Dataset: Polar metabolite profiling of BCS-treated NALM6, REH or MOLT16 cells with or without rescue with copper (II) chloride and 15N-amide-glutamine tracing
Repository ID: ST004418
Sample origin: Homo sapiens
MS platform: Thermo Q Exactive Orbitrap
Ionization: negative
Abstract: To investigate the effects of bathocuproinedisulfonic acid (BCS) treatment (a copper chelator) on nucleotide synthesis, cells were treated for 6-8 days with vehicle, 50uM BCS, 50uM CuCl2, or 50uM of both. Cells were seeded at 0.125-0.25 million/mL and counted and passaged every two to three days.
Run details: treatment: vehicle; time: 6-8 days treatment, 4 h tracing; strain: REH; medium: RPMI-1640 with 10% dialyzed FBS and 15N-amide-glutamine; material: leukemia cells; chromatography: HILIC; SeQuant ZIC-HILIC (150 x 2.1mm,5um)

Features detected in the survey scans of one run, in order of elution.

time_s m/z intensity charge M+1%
668 428.017 1.8e6 - -
668 438.983 7.6e5 1 14
668 457.997 7.3e5 - -
668 422.793 3.0e5 - -
669 426.021 1.8e6 - -
669 134.049 8.7e5 - -
669 531.951 8.3e5 - -
669 534.971 7.7e5 1 24
669 416.041 7.4e5 - -
669 367.487 6.6e5 2 45
669 332.063 5.9e5 - -
669 207.006 5.4e5 - -
669 350.042 4.7e5 - -
669 303.036 3.9e5 1 12
669 89.007 3.3e5 - -
669 189.053 2.8e5 - -
669 158.926 2.7e5 - -
669 437.007 2.6e5 - -
669 116.037 2.5e5 - -
669 582.077 2.2e5 - -
669 308.052 2.1e5 - -
669 260.861 1.7e5 - -
670 547.964 3.2e5 - -
670 135.037 2.7e6 - -
670 363.069 2.0e6 1 18
670 135.025 1.6e6 - -
670 135.040 5.4e5 - -
670 509.988 4.3e5 - -
670 378.038 3.9e5 - -
670 105.759 3.2e5 - -
670 571.091 2.8e5 - -
670 423.248 2.1e5 - -
671 307.068 2.0e5 - -
672 351.038 1.8e6 - -
672 545.970 3.9e5 - -
672 334.042 2.8e5 - -
672 176.021 2.6e5 - -
672 289.116 2.6e5 - -
672 602.988 2.6e5 - -
672 396.971 2.5e5 - -
672 422.798 2.1e5 - -
672 427.028 1.9e5 - -
672 281.052 1.8e5 - -
673 402.996 2.3e5 - -
673 266.052 1.9e5 - -
675 437.019 2.3e6 1 16
675 403.992 3.0e5 - -
675 104.036 2.3e5 - -
676 423.258 2.5e5 - -
676 291.084 5.0e5 - -
677 319.044 3.7e5 - -
678 72.993 4.3e5 - -
678 310.989 3.7e5 - -
678 135.042 2.3e5 - -
678 362.042 1.8e5 - -
678 83.025 1.7e5 - -
678 135.014 1.7e5 - -
679 228.997 1.1e6 1 12
679 259.023 3.0e5 - -
679 321.028 2.2e5 - -
679 172.959 2.2e5 - -
679 424.056 2.1e5 - -
679 427.054 1.7e5 - -
680 335.074 8.1e5 1 15
680 368.009 6.2e5 - -
680 132.032 2.4e5 - -
680 177.005 2.0e5 - -
682 241.013 1.4e6 1 10
682 363.038 6.9e5 - -
682 357.971 6.0e5 - -
682 459.002 4.1e5 1 17
682 165.021 3.4e5 - -
682 580.026 2.6e5 1 30
682 422.985 2.1e5 - -
682 106.024 1.7e5 - -
683 128.001 2.2e6 - -
683 201.053 1.3e6 - -
683 317.016 3.8e5 - -
683 309.047 2.5e5 - -
683 135.058 1.8e5 - -
683 267.036 1.8e5 - -
685 372.004 3.9e5 1 17
685 232.028 3.1e5 1 18
685 177.031 1.8e5 - -
685 426.032 1.7e5 - -
686 667.025 2.1e5 - -
686 261.949 1.3e6 - -
686 144.032 2.6e5 - -
686 109.042 2.1e5 - -
686 166.056 1.7e5 - -
688 99.009 5.8e5 - -
688 390.037 2.0e5 - -
688 197.997 1.8e5 - -
689 341.073 6.9e5 - -
689 135.026 7.5e5 - -
689 359.074 5.9e5 1 13
689 285.073 4.8e5 1 14
689 154.977 3.8e5 - -
689 198.987 1.8e5 - -
691 127.005 6.6e5 - -
691 362.998 3.3e5 - -
692 206.032 1.5e6 - -
692 303.084 1.2e6 1 13
692 134.048 7.8e5 - -
692 184.987 6.4e5 - -
692 237.026 4.5e5 1 11
692 451.074 2.0e5 - -
692 421.056 1.9e5 - -
692 162.042 1.7e5 - -
694 334.011 1.9e6 - -
694 421.043 1.4e6 - -
694 403.032 7.3e5 - -
694 134.990 4.0e5 - -
695 365.018 3.0e5 1 9
695 246.991 2.4e5 - -
695 263.022 5.0e5 - -
695 235.047 3.6e5 - -
695 239.005 3.5e5 - -
695 316.012 3.3e5 - -
695 403.045 1.9e5 - -
695 308.027 1.9e5 - -
695 368.977 1.8e5 - -
695 360.058 1.7e5 - -
695 275.042 1.7e5 - -
697 149.011 7.7e5 - -
697 334.023 5.0e5 1 21
697 488.051 3.5e5 1 22
697 293.050 2.1e5 - -
697 333.027 2.0e5 - -
697 350.054 2.0e5 - -
697 319.012 1.8e5 - -
698 188.021 1.2e6 - -
698 135.026 6.1e5 - -
698 423.040 3.8e5 - -
698 643.118 3.1e5 1 34
698 334.048 1.9e5 - -
699 259.023 2.7e5 - -
700 214.018 6.3e5 - -
700 335.044 6.1e5 - -
700 99.009 5.7e5 - -
700 395.028 2.6e5 - -
700 426.070 2.4e5 - -
700 265.057 1.6e5 - -
701 146.019 2.9e5 - -
701 158.011 2.1e5 - -
701 179.021 1.9e5 - -
701 375.069 1.8e5 - -
702 333.047 1.7e5 - -
703 135.073 2.4e5 - -
703 396.971 2.2e5 - -
704 337.023 7.1e5 1 13
704 440.999 2.1e5 1 29
704 406.044 1.5e6 - -
704 439.035 8.3e5 - -
704 165.034 4.1e5 - -
704 348.058 3.8e5 - -
704 365.036 3.7e5 1 14
704 367.051 3.1e5 - -
704 336.026 2.7e5 - -
704 450.090 2.5e5 1 20
704 126.021 2.4e5 - -
704 197.978 1.8e5 - -
705 393.049 2.6e5 - -
706 138.021 1.2e6 - -
706 124.000 1.0e6 - -
706 578.961 8.0e5 - -
706 312.008 6.8e5 - -
706 381.080 4.4e5 1 13
706 381.049 3.9e5 - -
706 168.982 3.5e5 - -
706 405.048 3.5e5 - -
706 148.035 2.1e5 - -
706 397.044 1.8e5 - -
707 453.090 2.2e5 - -
707 408.048 2.2e5 - -
707 353.054 1.8e5 - -
707 313.005 2.6e6 1 6
707 424.055 2.0e6 1 9
707 362.085 1.8e6 1 14
707 87.009 1.6e6 - -
707 417.053 7.3e5 1 12
707 572.123 2.9e5 1 24
707 285.026 2.2e5 - -
707 140.982 2.2e5 - -
707 485.060 2.1e5 - -
707 383.065 2.0e5 - -
707 407.048 2.0e5 - -
707 170.011 1.9e5 - -
708 267.036 1.1e6 1 11
709 128.001 2.1e6 - -
709 100.989 1.7e6 - -
709 441.051 1.4e6 1 15
709 409.100 7.6e5 - -
709 419.069 2.3e5 - -
709 288.977 2.2e5 - -
709 457.025 1.8e5 1 29
710 443.014 4.9e5 1 16
710 279.036 2.7e5 - -
710 345.058 3.0e5 1 24
710 209.040 2.3e5 - -
710 439.022 2.1e5 - -
710 193.036 1.9e5 - -
710 579.964 1.8e5 - -
710 673.072 1.8e5 1 28
710 191.038 1.8e5 - -
710 269.015 1.7e5 - -
712 304.000 9.0e5 - -
712 233.012 7.8e5 - -
712 611.146 7.3e5 1 27
712 321.008 5.9e5 1 20
712 165.047 4.0e5 - -
712 338.967 3.6e5 1 5
712 165.036 2.7e5 - -
712 209.022 2.6e5 - -
712 219.176 2.3e5 - -
712 232.016 2.2e5 - -
712 416.944 2.0e5 - -
712 651.077 1.8e5 1 26
712 234.031 1.7e5 - -
712 165.098 1.7e5 - -
712 531.034 1.7e5 - -
713 336.058 7.9e5 1 16
713 245.012 4.8e5 1 13
713 263.022 1.0e6 1 8
713 235.028 7.0e5 - -
713 161.028 5.1e5 - -
713 617.153 4.7e5 1 33
713 305.063 4.4e5 1 12
713 410.991 2.8e5 1 17
713 173.027 2.0e5 - -
713 324.058 1.8e5 - -
714 322.972 8.8e5 - -
714 242.032 6.9e5 - -
715 201.053 7.8e5 - -
715 340.983 6.4e5 - -
715 418.960 6.3e5 1 16
715 202.943 5.2e5 - -
715 262.026 2.5e5 - -
715 322.984 1.9e5 - -
715 114.986 1.7e5 - -
716 221.939 5.2e5 - -
716 128.970 1.1e6 1 14
716 90.992 8.9e5 - -
716 88.986 7.3e5 - -
716 204.981 6.8e5 - -
716 299.917 6.0e5 1 17
716 200.954 4.6e5 - -
716 226.933 4.1e5 - -
716 88.966 3.9e5 - -
716 300.914 3.5e5 - -
716 376.895 3.0e5 - -
716 277.018 2.9e5 - -
716 149.956 2.5e5 - -
716 588.077 2.1e5 1 33
716 144.947 2.0e5 - -
716 247.008 1.7e5 - -
717 364.053 1.9e6 1 16
717 292.068 4.4e5 1 17
718 89.992 2.2e6 - -
718 290.949 7.9e5 1 17
718 88.991 7.1e5 - -
718 88.985 7.0e5 - -
718 154.949 4.0e5 - -
718 320.991 3.8e5 1 17
718 185.988 2.7e5 - -
718 591.068 2.5e5 1 20
718 132.000 2.3e5 - -
718 203.984 2.1e5 - -
718 219.063 1.8e5 - -
719 296.027 9.6e5 - -
719 263.053 2.2e5 - -
719 278.016 8.5e5 1 13
719 132.997 8.0e5 - -
719 304.012 4.6e5 - -
719 273.007 4.5e5 - -
719 166.976 3.3e5 - -
719 289.002 2.9e5 - -
719 215.057 2.2e5 - -
719 322.023 2.2e5 - -
721 210.973 1.3e6 - -
721 110.972 7.2e5 - -
721 200.967 5.8e5 - -
721 75.009 4.9e5 - -
721 265.021 4.3e5 - -
721 319.985 2.5e5 - -
722 209.977 3.5e5 - -
722 270.940 2.4e5 - -
722 112.990 1.9e5 - -
722 203.021 1.7e5 - -
723 288.950 1.0e6 - -
723 270.993 1.8e5 - -
725 287.954 2.6e5 - -
725 335.063 1.1e6 - -
725 320.063 6.5e5 - -
725 261.073 2.5e5 - -
725 312.943 1.9e5 - -
725 113.026 1.7e5 - -
726 390.982 5.0e5 - -
726 247.058 2.0e5 - -
728 409.044 7.7e5 - -
728 595.925 4.5e5 1 31
728 78.959 2.0e5 - -
729 231.016 4.4e5 - -
729 272.042 2.0e5 - -
731 96.960 2.4e6 - -
731 235.010 1.1e6 1 9
731 251.963 4.1e5 - -
731 304.983 2.7e5 - -
731 118.944 2.3e5 - -
731 445.009 2.0e5 - -
731 194.929 1.9e5 - -
731 442.018 1.8e5 - -
731 389.986 1.7e5 - -
732 403.993 6.7e5 1 12
732 392.905 3.4e5 1 17
732 482.962 2.1e6 - -
732 124.018 1.4e6 - -
732 186.006 8.2e5 - -
732 504.931 7.5e5 - -
732 142.016 3.6e5 - -
732 253.459 1.7e5 - -
734 505.928 2.5e6 1 29
734 252.461 1.5e6 2 23
734 402.996 2.2e5 - -
734 72.993 2.0e5 - -
735 415.957 3.2e5 - -
735 111.011 2.0e6 - -
735 391.034 3.1e5 - -
735 440.050 2.1e5 - -
735 438.034 1.8e5 - -
737 318.047 2.5e5 - -
737 123.011 1.2e6 1 8
737 365.037 3.9e5 - -
737 174.042 2.2e5 - -
738 316.032 1.7e5 - -
738 125.026 9.0e5 - -
738 305.063 2.0e5 - -
738 177.005 1.9e5 - -
740 244.047 4.5e5 1 14
740 212.990 4.0e5 - -
740 290.968 3.3e5 - -
740 197.996 2.1e5 - -
740 191.029 1.7e5 - -
741 360.972 1.9e5 - -
741 168.992 1.7e5 - -
743 111.011 2.4e6 1 6
743 87.009 7.8e5 - -
743 197.978 3.1e5 - -
743 197.997 3.0e5 - -
743 191.031 1.7e5 - -
745 163.026 2.5e6 1 5
745 294.994 5.9e5 - -
745 310.989 5.9e5 1 6
745 361.053 2.0e5 - -
746 372.972 2.9e5 1 19
746 388.967 2.4e5 1 19
748 477.101 2.1e5 - -
748 360.069 2.1e5 - -
748 309.993 1.9e5 - -
751 252.468 7.6e5 - -
751 481.978 7.2e5 - -
751 505.943 4.9e5 1 23
751 251.969 3.1e5 - -
751 78.959 1.9e5 - -
752 482.976 7.2e5 - -
752 363.039 4.0e5 - -
752 483.973 1.5e6 1 12
752 251.471 2.6e5 - -
752 219.016 1.8e5 - -
754 96.970 5.8e5 - -
754 197.978 5.5e5 - -
754 197.996 4.5e5 - -
754 369.000 2.5e5 - -
754 504.946 2.3e5 - -
754 449.059 2.1e5 - -
754 503.947 2.1e5 - -
754 201.042 1.9e5 - -
755 421.064 3.4e5 1 19
755 382.064 6.0e5 1 12
756 380.053 3.6e5 - -
757 122.993 2.0e6 1 7
757 247.010 6.2e5 - -
757 246.026 1.8e5 - -
758 252.968 1.7e5 - -
758 96.970 6.1e5 - -
758 274.058 2.9e5 1 13
758 166.016 2.6e5 - -
758 184.027 2.5e5 - -
759 360.058 2.8e5 1 14
760 381.049 1.4e6 1 14
760 337.042 4.8e5 1 13
760 304.079 4.6e5 - -
760 140.037 2.6e5 - -
760 359.027 2.4e5 - -
760 98.967 1.7e5 - -
761 110.993 2.3e6 1 7
761 198.061 6.4e5 - -
761 197.956 2.1e5 - -
761 154.048 2.0e5 - -
763 197.996 1.5e6 - -
